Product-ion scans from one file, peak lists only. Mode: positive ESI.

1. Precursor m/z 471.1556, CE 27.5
318.1031 Th, 100
277.0765 Th, 69
295.0866 Th, 34
119.0191 Th, 21
184.0450 Th, 19
161.0295 Th, 18
157.0347 Th, 14
142.0354 Th, 14
165.0511 Th, 12
185.0300 Th, 11

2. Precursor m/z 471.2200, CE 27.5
471.2200 Th, 100
389.9686 Th, 2
113.9954 Th, 1
89.8956 Th, 1

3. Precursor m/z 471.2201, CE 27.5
471.2198 Th, 100
408.2208 Th, 9
57.0705 Th, 5
454.2253 Th, 3
431.1299 Th, 2
407.2174 Th, 2
438.8580 Th, 1

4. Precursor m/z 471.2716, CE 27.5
471.2708 Th, 100
277.2144 Th, 13
217.0485 Th, 12
78.0994 Th, 3

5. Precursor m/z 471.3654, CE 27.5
471.3655 Th, 100
86.2095 Th, 2
149.7254 Th, 2
173.6130 Th, 2
82.1814 Th, 2
125.5403 Th, 2
80.1616 Th, 2
73.6483 Th, 1

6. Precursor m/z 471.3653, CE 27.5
471.3654 Th, 100
167.1456 Th, 2
69.9635 Th, 2
84.0962 Th, 1

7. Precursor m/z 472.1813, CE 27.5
431.1310 Th, 100
391.1365 Th, 12
57.0706 Th, 10
437.1448 Th, 7
455.1568 Th, 7
285.1125 Th, 5
257.1179 Th, 5
275.0895 Th, 5
201.0554 Th, 5
111.0806 Th, 5

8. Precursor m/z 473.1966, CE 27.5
195.9684 Th, 100
172.9521 Th, 86
218.9833 Th, 83
473.1992 Th, 65
154.9418 Th, 51
360.2213 Th, 50
251.9956 Th, 41
177.9576 Th, 38
190.9633 Th, 37
233.9842 Th, 37

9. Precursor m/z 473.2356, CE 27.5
473.2367 Th, 100
361.1008 Th, 21
364.2076 Th, 20
225.1264 Th, 17
63.0360 Th, 13

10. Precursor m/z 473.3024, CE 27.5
473.2993 Th, 100
108.4362 Th, 4
142.6958 Th, 4
77.0650 Th, 4
55.7333 Th, 3
83.3442 Th, 3
50.8605 Th, 3
55.8670 Th, 3

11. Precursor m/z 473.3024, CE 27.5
473.2984 Th, 100
236.0987 Th, 6
144.8484 Th, 5
162.0219 Th, 5

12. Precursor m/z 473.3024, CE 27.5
473.3001 Th, 100
408.2471 Th, 4
147.0791 Th, 4
184.2791 Th, 4
61.8280 Th, 3
91.7170 Th, 3
70.1788 Th, 3
74.1128 Th, 3
52.5383 Th, 3

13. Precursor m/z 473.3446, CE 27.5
473.3439 Th, 100
226.8534 Th, 3
242.1185 Th, 3
356.7242 Th, 3
136.1174 Th, 2
245.7580 Th, 2

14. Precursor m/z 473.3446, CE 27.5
473.3445 Th, 100
179.1045 Th, 1
193.1003 Th, 1
294.8869 Th, 1

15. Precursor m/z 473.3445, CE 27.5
473.3442 Th, 100
177.0548 Th, 3
56.0207 Th, 2
124.8969 Th, 2

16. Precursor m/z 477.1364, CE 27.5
477.1367 Th, 100
107.0496 Th, 13
137.0601 Th, 13
85.0288 Th, 11
81.0708 Th, 9
123.0441 Th, 9
97.8779 Th, 9
80.0564 Th, 8
56.0115 Th, 6

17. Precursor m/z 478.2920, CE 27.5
62.0608 Th, 100
81.0707 Th, 7
337.2730 Th, 7
147.0448 Th, 6
95.0862 Th, 6
67.0549 Th, 5

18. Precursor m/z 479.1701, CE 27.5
137.0236 Th, 100
151.0385 Th, 32
479.1704 Th, 19
343.1176 Th, 19
209.0816 Th, 18
305.0818 Th, 17
429.1353 Th, 12
323.0931 Th, 12
137.0595 Th, 10
355.1200 Th, 9

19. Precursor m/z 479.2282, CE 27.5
479.2281 Th, 100
57.0706 Th, 17
91.0547 Th, 12
93.0703 Th, 11
386.2297 Th, 9
85.0656 Th, 8
62.9221 Th, 6

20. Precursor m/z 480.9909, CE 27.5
268.9820 Th, 100
250.9718 Th, 36
94.9299 Th, 14
250.8948 Th, 12
96.9285 Th, 6
239.0907 Th, 5
136.9399 Th, 5
138.9388 Th, 5
314.9026 Th, 5
436.9778 Th, 4

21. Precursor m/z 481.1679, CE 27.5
481.1678 Th, 100
317.0841 Th, 3
186.0652 Th, 2
127.0366 Th, 2
215.0525 Th, 2
85.0288 Th, 1
69.0705 Th, 1
145.8379 Th, 1
69.0341 Th, 1
53.0121 Th, 1

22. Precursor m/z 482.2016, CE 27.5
74.0607 Th, 100
74.0971 Th, 16

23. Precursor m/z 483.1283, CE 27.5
271.0598 Th, 100
151.0390 Th, 88
315.0864 Th, 10
243.0653 Th, 9
297.0749 Th, 9
265.0491 Th, 7
228.0418 Th, 7
256.0367 Th, 5

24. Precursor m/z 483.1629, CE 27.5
483.1639 Th, 100
70.0658 Th, 12
86.0972 Th, 12
72.0815 Th, 10
329.2173 Th, 7
95.0856 Th, 6
107.0864 Th, 6
135.0689 Th, 6
54.0485 Th, 5

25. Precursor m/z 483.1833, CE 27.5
483.1830 Th, 100
317.0859 Th, 6
127.0368 Th, 4
135.1176 Th, 2
341.2638 Th, 2
139.0383 Th, 2
180.0340 Th, 2
193.2045 Th, 2

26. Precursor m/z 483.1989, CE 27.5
483.1992 Th, 100
151.0385 Th, 8
74.0608 Th, 7
414.4030 Th, 7
470.3440 Th, 6
243.0293 Th, 6
83.0499 Th, 5
59.9263 Th, 4

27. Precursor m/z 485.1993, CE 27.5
485.1996 Th, 100
114.0919 Th, 10
137.0600 Th, 10
70.0657 Th, 7
85.0289 Th, 7
181.0864 Th, 6
210.1480 Th, 6
100.1124 Th, 5
363.2070 Th, 5
136.1422 Th, 5

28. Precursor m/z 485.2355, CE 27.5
485.2356 Th, 100
81.0704 Th, 7
137.8738 Th, 3
353.1660 Th, 3
126.9074 Th, 3
192.1343 Th, 3
115.0748 Th, 2

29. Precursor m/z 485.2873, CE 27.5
485.2867 Th, 100
321.2393 Th, 14
91.7173 Th, 6
342.4474 Th, 4
355.5887 Th, 3
132.1926 Th, 3
200.5854 Th, 3
99.5884 Th, 3
162.7681 Th, 3
115.1944 Th, 3

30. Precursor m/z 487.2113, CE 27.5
487.2113 Th, 100
469.2003 Th, 18
426.1451 Th, 12
444.1562 Th, 10
355.0976 Th, 7
356.1039 Th, 5
327.1021 Th, 4
328.1082 Th, 2
342.0897 Th, 2
427.1489 Th, 2

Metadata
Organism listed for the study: Ginkgo biloba
Mass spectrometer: Q Exactive
Study: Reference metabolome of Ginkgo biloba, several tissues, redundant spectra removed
